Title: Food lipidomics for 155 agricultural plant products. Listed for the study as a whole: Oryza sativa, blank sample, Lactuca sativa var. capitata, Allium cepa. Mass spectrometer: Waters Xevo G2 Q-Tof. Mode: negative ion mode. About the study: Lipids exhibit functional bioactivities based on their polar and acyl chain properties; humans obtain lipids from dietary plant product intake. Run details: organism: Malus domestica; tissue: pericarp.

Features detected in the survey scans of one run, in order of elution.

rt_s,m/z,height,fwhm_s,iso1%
745,109.044,3.9e2,1,-
745,217.994,1.2e2,2,-
745,109.041,5.7e2,7,-
745,107.024,1.6e2,2,-
745,695.455,1.5e2,4,-
745,320.716,3.3e2,2,-
745,669.453,1.2e2,3,-
746,127.051,2.0e2,1,-
747,134.037,1.4e2,2,-
747,195.812,2.2e2,2,-
747,144.884,4.7e2,1,-
747,324.718,1.8e2,2,-
747,115.001,1.2e2,3,-
747,696.480,1.1e2,1,-
748,320.713,3.6e2,1,-
748,671.463,1.3e2,2,-
748,106.040,2.6e2,3,-
748,101.934,2.2e2,4,-
748,130.037,1.2e2,2,-
749,109.037,3.7e2,2,-
749,139.008,1.8e2,2,-
749,100.937,5.2e2,4,-
749,148.055,9.7e1,2,-
750,159.974,2.4e2,2,-
750,243.898,1.3e2,1,-
750,695.470,3.1e2,1,-
750,320.719,3.4e2,3,-
750,119.025,1.0e2,1,-
750,158.976,5.4e2,4,-
751,144.882,5.5e2,2,-
751,299.201,4.3e2,4,-
751,162.890,3.9e2,1,-
751,187.945,2.9e2,2,-
751,195.811,2.0e2,2,-
751,115.005,2.9e2,2,-
752,106.042,2.2e2,1,-
752,219.843,2.5e2,2,-
752,107.022,2.2e2,1,-
752,137.035,2.0e2,2,-
752,136.056,1.7e2,1,-
753,159.977,2.0e2,2,-
753,669.443,1.3e2,3,-
753,197.810,2.8e2,2,-
754,320.716,3.5e2,3,-
754,124.050,1.6e2,2,-
754,671.471,1.5e2,1,-
754,691.438,1.4e2,2,-
754,123.061,1.3e2,3,-
754,158.977,6.0e2,3,-
754,137.012,1.4e2,2,-
755,142.882,4.8e2,3,-
755,148.051,1.3e2,2,-
755,344.184,9.8e1,2,-
755,121.042,2.5e2,1,-
755,318.721,1.4e2,4,-
756,157.935,2.8e2,2,-
756,115.005,2.8e2,1,-
756,201.963,9.9e1,1,-
756,134.039,1.7e2,4,-
756,101.932,1.1e2,2,-
757,324.708,2.5e2,2,-
757,123.056,1.6e2,2,-
757,134.894,1.3e2,3,-
757,299.203,2.6e2,3,-
757,107.025,1.5e2,2,-
757,318.724,1.3e2,3,-
758,320.720,4.0e2,2,-
758,159.981,1.1e2,2,-
758,144.882,4.4e2,3,-
758,695.473,2.7e2,4,-
758,219.842,2.3e2,4,-
758,187.943,1.1e2,3,-
759,182.839,1.6e2,3,-
759,134.034,1.2e2,1,-
759,201.957,1.2e2,3,-
760,148.051,2.7e2,2,-
760,136.052,2.8e2,1,-
761,109.038,5.0e2,2,-
761,123.058,2.4e2,3,-
761,696.473,3.8e2,2,54
761,142.886,3.2e2,11,-
761,115.007,3.1e2,2,-
761,146.877,1.2e2,2,-
761,160.895,1.7e2,3,-
761,243.901,1.4e2,4,-
762,299.199,2.5e2,2,-
762,144.883,2.0e2,2,-
762,146.968,3.3e2,4,-
762,195.814,1.3e2,1,-
762,146.965,5.6e2,6,-
762,159.975,2.3e2,1,-
762,137.009,2.0e2,3,-
762,115.002,1.7e2,1,-
763,107.026,3.0e2,2,-
763,177.911,9.9e1,2,-
763,320.715,3.5e2,5,-
763,299.203,2.0e2,2,-
763,255.826,2.0e2,2,-
764,691.440,2.4e2,3,-
764,106.042,1.2e2,3,-
765,157.930,4.0e2,2,-
765,697.490,1.9e2,3,-
765,100.930,2.4e2,1,-
765,257.820,1.4e2,2,-
766,263.892,2.7e2,3,-
766,221.840,2.5e2,2,-
766,669.447,2.1e2,3,-
766,359.873,1.3e2,3,-
766,671.462,5.3e2,3,-
766,221.843,4.3e2,5,-
766,318.718,2.6e2,4,-
766,255.817,2.4e2,3,-
766,109.041,5.8e2,5,-
767,299.862,1.8e2,2,-
767,324.718,2.2e2,2,-
767,187.862,2.2e2,4,-
767,197.808,2.0e2,1,-
767,263.887,1.8e2,3,-
767,286.754,1.1e2,2,-
768,219.843,2.9e2,2,-
768,144.924,1.7e2,2,-
768,146.965,3.2e2,2,-
768,133.015,5.6e2,2,-
769,146.968,3.4e2,2,-
769,320.720,4.4e2,2,-
769,142.881,3.3e2,2,-
769,257.818,2.4e2,1,-
769,160.841,2.2e2,4,-
769,123.057,1.6e2,3,-
769,318.714,1.4e2,4,-
769,693.437,1.2e2,3,-
769,100.934,4.2e2,3,-
770,695.471,4.3e2,2,-
770,261.889,1.9e2,1,-
771,115.004,3.3e2,2,-
771,146.964,4.6e2,1,-
771,187.940,2.4e2,2,-
771,182.839,1.9e2,4,-
771,670.456,1.6e2,2,-
771,137.036,1.2e2,2,-
772,107.024,3.0e2,2,-
772,134.038,1.6e2,2,-
772,669.451,2.6e2,4,-
772,160.845,2.2e2,1,-
772,137.034,1.5e2,3,-
773,119.026,2.1e2,2,-
773,189.863,1.7e2,3,-
773,101.935,1.4e2,2,-
773,324.713,3.6e2,2,-
773,121.037,1.9e2,1,-
773,142.882,4.8e2,2,-
773,133.014,3.6e2,2,-
773,144.881,3.1e2,2,-
774,322.721,4.8e2,4,-
774,174.954,3.2e2,1,-
774,158.972,2.6e2,2,-
774,219.847,6.0e2,5,-
774,146.966,4.6e2,2,-
774,136.052,2.0e2,4,-
775,221.841,3.5e2,5,-
775,107.025,2.5e2,2,-
775,148.052,1.2e2,2,-
775,144.884,2.1e2,3,-
775,174.957,3.2e2,2,-
775,669.447,1.7e2,3,-
775,106.039,1.2e2,4,-
776,109.043,5.8e2,4,-
776,320.716,4.8e2,2,-
776,261.894,3.0e2,3,-
776,160.845,2.4e2,2,-
776,168.889,9.8e1,2,-
776,697.476,1.6e2,2,-
776,226.898,1.6e2,3,-
776,146.967,5.1e2,3,-
776,255.822,1.1e2,2,-
777,169.876,1.9e2,3,-
777,123.056,1.3e2,4,-
778,162.840,1.8e2,2,-
778,320.713,3.7e2,2,-
779,174.956,5.8e2,2,-
779,189.860,3.1e2,2,-
779,182.839,2.0e2,2,-
779,188.970,1.8e2,2,-
779,146.965,4.3e2,2,-
779,160.841,1.7e2,4,-
779,255.821,1.3e2,2,-
779,322.715,4.9e2,2,-
779,219.847,4.2e2,2,-
779,133.011,3.9e2,2,-
780,142.886,2.8e2,2,-
780,124.047,2.4e2,2,-
780,160.052,1.1e2,3,-
780,100.934,4.6e2,2,-
780,695.465,1.7e2,2,-
781,180.921,1.4e2,2,-
781,109.041,5.0e2,4,-
782,110.037,1.1e2,5,-
782,109.037,2.6e2,2,-
782,137.009,1.8e2,3,-
782,261.896,1.6e2,6,-
782,672.469,1.3e2,2,-
782,107.024,2.0e2,3,-
783,121.040,4.8e2,2,-
784,320.713,4.9e2,2,-
784,133.013,1.5e2,2,-
785,187.864,3.4e2,3,-
785,221.844,3.3e2,3,-
785,158.976,2.2e2,4,-
785,115.004,1.2e2,3,-
786,162.840,3.5e2,2,-
786,322.720,5.5e2,4,-
786,320.718,4.6e2,3,-
787,219.846,3.9e2,4,-
787,257.825,1.2e2,3,-
787,134.869,2.6e2,2,-
787,133.012,2.6e2,2,-
787,182.839,1.4e2,4,-
787,148.054,1.0e2,2,-
788,146.966,4.7e2,2,-
788,107.025,2.1e2,2,-
788,146.968,3.0e2,3,-
788,324.711,2.6e2,3,-
788,100.936,1.2e2,2,-
788,144.884,1.4e2,3,-
788,189.858,2.8e2,2,-
788,210.950,1.5e2,4,-
789,141.866,2.0e2,3,-
790,133.014,2.9e2,2,-
790,324.718,2.2e2,3,-
790,146.035,1.9e2,2,-
790,174.959,3.6e2,4,-
790,160.841,2.3e2,2,-
790,221.843,1.7e2,1,-
791,143.870,1.2e2,2,-
791,187.862,4.4e2,5,-
791,132.867,4.1e2,2,-
792,142.883,1.9e2,3,-
792,144.882,1.7e2,3,-
792,320.720,3.5e2,2,-
792,223.846,1.5e2,3,-
792,133.013,2.4e2,3,-
792,160.847,2.3e2,2,-
792,210.952,2.2e2,5,-
792,182.839,1.7e2,4,-
792,100.933,1.3e2,3,-
793,180.927,2.4e2,2,-
793,162.836,2.0e2,3,-
793,121.039,1.5e2,4,-
793,134.867,3.1e2,2,-
794,187.859,3.0e2,5,-
794,142.879,1.7e2,2,-
794,320.714,4.5e2,1,-
794,276.742,1.2e2,2,-
794,136.051,1.8e2,3,-
794,261.893,1.4e2,2,-
795,143.867,1.5e2,3,-
795,122.033,2.1e2,2,-
795,130.039,1.4e2,2,-
795,146.965,2.4e2,2,-
795,160.845,2.1e2,6,-
795,144.879,1.8e2,3,-
796,142.884,1.6e2,8,-
796,124.048,1.1e2,2,-
796,197.810,4.4e2,1,-
796,322.719,4.0e2,2,-
796,106.039,3.5e2,2,-
796,255.823,1.1e2,3,-
796,189.859,2.0e2,3,-
796,123.056,1.7e2,3,-
796,145.054,1.2e2,2,-
797,107.024,2.6e2,2,-
798,134.863,4.9e2,3,-
798,322.711,3.7e2,2,-
798,214.883,2.0e2,3,-
798,174.953,2.5e2,2,-
798,182.921,3.7e2,2,-
799,141.868,2.6e2,2,-
799,210.950,2.6e2,3,-
799,182.840,1.7e2,3,-
799,187.858,2.8e2,2,-
799,146.966,2.4e2,6,-
799,178.979,1.6e2,3,-
800,134.868,4.8e2,5,-
800,144.885,2.4e2,3,-
800,147.036,1.8e2,2,-
801,320.716,4.8e2,2,-
801,174.954,2.5e2,3,-
801,132.869,5.5e2,6,-
801,133.013,3.5e2,5,-
802,115.004,3.1e2,4,-
802,189.856,3.8e2,2,-
802,109.045,3.0e2,2,-
802,162.840,2.8e2,3,-
802,160.846,1.9e2,1,-
803,141.873,1.5e2,2,-
803,136.864,1.2e2,3,-
803,187.862,2.7e2,3,-
803,195.815,2.3e2,2,-
803,182.834,1.6e2,3,-
803,278.743,1.3e2,2,-
804,324.714,2.4e2,1,-
804,107.027,2.2e2,2,-
804,142.879,1.4e2,2,-
804,322.716,4.6e2,6,-
804,210.952,2.2e2,2,-
804,214.879,1.9e2,2,-
804,137.007,1.2e2,3,-
805,276.745,1.9e2,3,-
805,257.817,2.2e2,2,-
805,144.882,2.3e2,5,-
805,136.861,3.1e2,2,-
805,134.039,1.3e2,3,-
806,178.977,2.2e2,2,-
807,180.925,3.9e2,2,-
807,197.805,1.4e2,2,-
807,278.739,2.4e2,2,-
808,136.052,3.9e2,3,-
808,133.014,3.3e2,5,-
808,187.862,2.2e2,2,-
808,162.838,2.6e2,1,-
808,243.898,9.7e1,3,-
808,206.973,1.2e2,2,-
809,276.740,4.4e2,2,-
809,134.867,5.1e2,5,-
809,160.842,1.7e2,4,-
810,136.863,3.0e2,3,-
810,320.725,3.2e2,2,-
810,219.846,4.8e2,3,-
810,174.956,2.6e2,3,-
810,166.907,2.3e2,2,-
810,214.880,2.4e2,2,-
810,148.049,1.8e2,3,-
811,144.880,1.7e2,2,-
811,115.006,1.7e2,2,-
811,160.843,5.6e2,1,-
811,144.884,2.7e2,2,-
811,187.861,2.7e2,3,-
812,116.024,3.3e2,2,-
812,142.882,1.8e2,2,-
812,278.737,1.8e2,2,-
812,189.859,2.3e2,3,-
813,130.041,4.0e2,1,-
813,232.760,1.1e2,3,-
813,133.017,4.1e2,2,-
813,162.838,1.4e2,2,-
813,121.038,2.8e2,2,-
813,257.824,1.1e2,2,-
813,221.844,2.3e2,7,-
814,180.924,4.1e2,1,-
814,210.948,3.5e2,1,-
814,124.052,2.7e2,1,-
814,133.041,1.2e2,1,-
814,168.886,1.5e2,2,-
815,219.846,3.4e2,1,-
815,133.012,2.8e2,2,-
815,144.878,2.5e2,1,-
815,106.040,4.0e2,3,-
816,182.956,1.8e2,2,-
816,109.041,6.0e2,2,-
816,174.957,2.1e2,4,-
816,197.811,1.5e2,4,-
817,197.806,2.2e2,4,-
817,144.883,1.4e2,2,-
817,134.867,4.9e2,7,-
817,320.722,3.6e2,2,-
817,276.744,2.5e2,3,-
817,141.869,1.6e2,4,-
817,206.973,2.5e2,2,-
817,107.025,2.4e2,3,-
817,160.846,1.8e2,6,-
818,137.007,4.0e2,2,-
818,219.846,4.0e2,3,-
818,195.814,2.1e2,2,-
818,136.858,1.5e2,3,-
819,106.036,1.5e2,2,-
819,119.023,1.3e2,1,-
819,166.905,9.8e1,4,-
819,182.925,4.1e2,2,-
819,130.043,1.5e2,3,-
820,187.861,2.5e2,5,-
820,221.843,4.3e2,3,-
820,195.811,3.8e2,2,-
820,322.713,3.6e2,6,-
820,318.724,1.8e2,1,-
821,134.864,4.7e2,4,-
821,180.918,3.1e2,2,-
821,144.059,1.1e2,2,-
821,320.710,9.9e1,2,-
821,210.951,2.9e2,2,-
822,322.718,2.3e2,2,-
822,206.970,2.0e2,2,-
822,115.004,1.8e2,2,-
822,162.839,1.8e2,1,-
822,110.041,1.3e2,2,-
823,143.866,2.5e2,3,-
823,322.723,4.6e2,3,-
823,341.048,1.1e2,5,-
824,178.977,3.7e2,3,-
824,322.712,4.0e2,2,-
824,160.841,2.6e2,1,-
